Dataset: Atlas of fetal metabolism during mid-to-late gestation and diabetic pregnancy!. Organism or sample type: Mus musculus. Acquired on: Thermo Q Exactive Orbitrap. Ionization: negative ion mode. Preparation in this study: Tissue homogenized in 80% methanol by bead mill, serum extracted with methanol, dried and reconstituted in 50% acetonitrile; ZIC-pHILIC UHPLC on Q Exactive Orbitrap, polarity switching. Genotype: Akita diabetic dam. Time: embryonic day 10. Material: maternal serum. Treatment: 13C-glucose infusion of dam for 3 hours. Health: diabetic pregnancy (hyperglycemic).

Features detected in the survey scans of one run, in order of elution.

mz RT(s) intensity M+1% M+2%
182.981 16 3.2e4 - -
167.052 33 2.0e4 - -
128.995 40 4.6e5 - -
166.031 43 2.7e4 - -
182.956 57 7.6e4 - -
182.926 57 2.1e4 - -
134.971 57 1.7e4 - -
182.997 60 3.8e4 - -
182.947 60 3.5e4 - -
94.991 60 1.5e4 - -
343.062 64 2.4e4 - -
232.923 64 2.1e4 - -
172.956 71 1.8e5 - -
173.956 71 2.2e4 - -
411.088 71 1.5e4 - -
182.929 74 6.2e4 - -
166.111 74 2.0e4 - -
569.262 81 4.1e5 - -
308.016 84 5.0e5 - -
183.030 84 1.1e5 - -
310.013 87 3.5e5 - -
395.388 87 2.7e5 - -
278.725 87 2.6e5 - -
844.565 89 4.5e5 - -
339.325 89 4.3e5 - -
486.402 89 4.2e5 - -
326.146 89 4.1e5 - -
325.310 89 3.6e5 - -
547.422 89 3.5e5 - -
226.193 89 3.4e5 - -
266.224 89 2.6e5 - -
77.478 89 2.5e5 - -
564.341 89 2.4e5 - -
72.590 89 1.8e5 - -
331.263 92 5.5e5 - -
309.278 92 5.1e5 - -
894.582 92 5.0e5 - -
265.147 92 4.7e5 - -
486.165 92 4.6e5 - -
326.268 92 4.1e5 - -
70.816 92 3.0e5 - -
547.617 92 2.6e5 - -
278.372 95 5.3e5 - -
256.190 95 4.7e5 - -
270.206 95 4.2e5 - -
547.140 95 3.9e5 - -
637.303 95 3.4e5 - -
91.243 95 3.4e5 - -
547.412 95 3.1e5 - -
198.161 95 2.9e5 - -
235.169 95 2.6e5 - -
428.207 95 2.6e5 - -
136.821 95 1.7e5 - -
279.183 98 5.5e5 - -
275.200 98 5.1e5 - -
251.128 98 5.1e5 - -
239.200 98 4.8e5 - -
297.278 98 4.7e5 - -
255.202 98 4.5e5 - -
412.187 98 4.5e5 - -
255.258 98 4.4e5 - -
281.217 98 4.3e5 - -
414.211 98 3.8e5 - -
403.187 98 3.7e5 - -
871.585 98 3.3e5 - -
267.195 98 3.2e5 - -
212.177 98 3.2e5 - -
511.471 98 3.2e5 - -
265.216 98 3.1e5 - -
315.216 98 3.1e5 - -
485.349 98 2.9e5 - -
485.203 98 2.8e5 - -
307.274 98 2.7e5 - -
195.138 101 5.4e5 - -
255.261 101 5.1e5 - -
255.177 101 5.1e5 - -
280.288 101 5.0e5 - -
204.101 101 5.0e5 - -
301.200 101 4.3e5 - -
429.153 101 4.3e5 - -
279.280 101 4.3e5 - -
290.211 101 4.3e5 - -
256.280 101 4.1e5 - -
506.455 101 4.1e5 - -
279.110 101 3.2e5 - -
485.212 101 3.1e5 - -
85.028 101 2.7e5 - -
281.124 101 2.6e5 - -
211.169 101 2.6e5 - -
256.125 101 2.4e5 - -
233.153 101 2.3e5 - -
298.274 101 1.9e5 - -
119.048 101 1.9e5 - -
70.317 101 1.7e5 - -
249.149 101 1.4e5 - -
255.289 103 5.3e5 - -
281.317 103 5.0e5 - -
278.127 103 5.0e5 - -
209.117 103 5.0e5 - -
283.138 103 4.6e5 - -
524.275 103 4.6e5 - -
429.192 103 4.5e5 - -
341.279 103 4.3e5 - -
412.175 103 4.2e5 - -
243.195 103 3.9e5 - -
270.170 103 3.7e5 - -
265.143 103 3.7e5 - -
281.144 103 3.3e5 - -
239.058 103 3.0e5 - -
209.153 103 2.6e5 - -
421.153 103 2.6e5 - -
210.148 103 2.4e5 - -
306.205 103 2.3e5 - -
139.111 103 1.6e5 - -
326.232 106 5.6e5 - -
619.286 106 4.4e5 - -
500.275 106 3.8e5 - -
281.138 106 3.3e5 - -
167.106 106 3.0e5 - -
476.276 106 3.0e5 - -
437.265 106 2.6e5 - -
227.128 106 2.5e5 - -
297.169 106 2.2e5 - -
212.128 106 1.5e5 - -
279.122 109 5.4e5 - -
433.149 109 5.0e5 - -
165.039 109 5.0e5 - -
606.339 109 4.4e5 - -
184.133 109 4.3e5 - -
433.234 109 4.3e5 - -
200.128 109 4.1e5 - -
578.306 109 3.7e5 - -
149.023 109 3.6e5 - -
570.338 109 3.2e5 - -
602.307 109 3.1e5 - -
151.038 109 2.8e5 - -
239.128 109 2.6e5 - -
281.322 109 2.6e5 - -
163.122 109 1.8e5 - -
554.307 112 5.4e5 - -
159.137 112 4.1e5 - -
480.307 112 4.0e5 - -
299.221 112 3.9e5 - -
358.185 112 3.5e5 - -
198.112 112 3.4e5 - -
113.059 112 2.8e5 - -
435.250 112 2.5e5 - -
389.195 112 1.9e5 - -
528.292 112 1.6e5 - -
259.153 112 1.4e5 - -
223.060 112 1.4e5 - -
299.185 112 1.4e5 - -
242.175 114 5.1e5 - -
431.208 114 4.2e5 - -
255.280 114 4.0e5 - -
363.216 114 3.8e5 - -
150.947 114 1.7e5 - -
343.190 114 1.7e5 - -
271.118 114 1.6e5 - -
156.026 117 4.9e5 - -
145.122 117 3.6e5 - -
186.148 117 3.5e5 - -
173.117 117 3.2e5 - -
156.101 117 2.6e5 - -
293.175 117 2.4e5 - -
241.107 117 2.4e5 - -
225.112 117 2.3e5 - -
229.143 117 2.0e5 - -
201.112 117 2.0e5 - -
445.112 117 1.9e5 - -
271.154 117 1.6e5 - -
213.159 120 5.5e5 - -
267.123 120 5.2e5 - -
269.175 120 5.0e5 - -
242.139 120 4.4e5 - -
267.159 120 4.2e5 - -
188.037 120 4.2e5 - -
183.101 120 4.0e5 - -
145.085 120 4.0e5 - -
281.174 120 3.9e5 - -
378.240 120 3.8e5 - -
164.976 120 3.4e5 - -
185.080 120 3.4e5 - -
255.159 120 3.0e5 - -
187.096 120 2.8e5 - -
169.085 120 2.5e5 - -
281.101 120 2.3e5 - -
213.076 120 2.2e5 - -
241.143 120 2.1e5 - -
154.086 120 2.0e5 - -
227.091 120 1.9e5 - -
299.148 120 1.7e5 - -
211.096 120 1.7e5 - -
238.126 120 1.5e5 - -
173.080 120 1.3e5 - -
243.086 120 1.1e5 - -
297.096 120 9.3e4 - -
283.117 123 4.8e5 - -
158.081 123 4.8e5 - -
295.117 123 4.2e5 - -
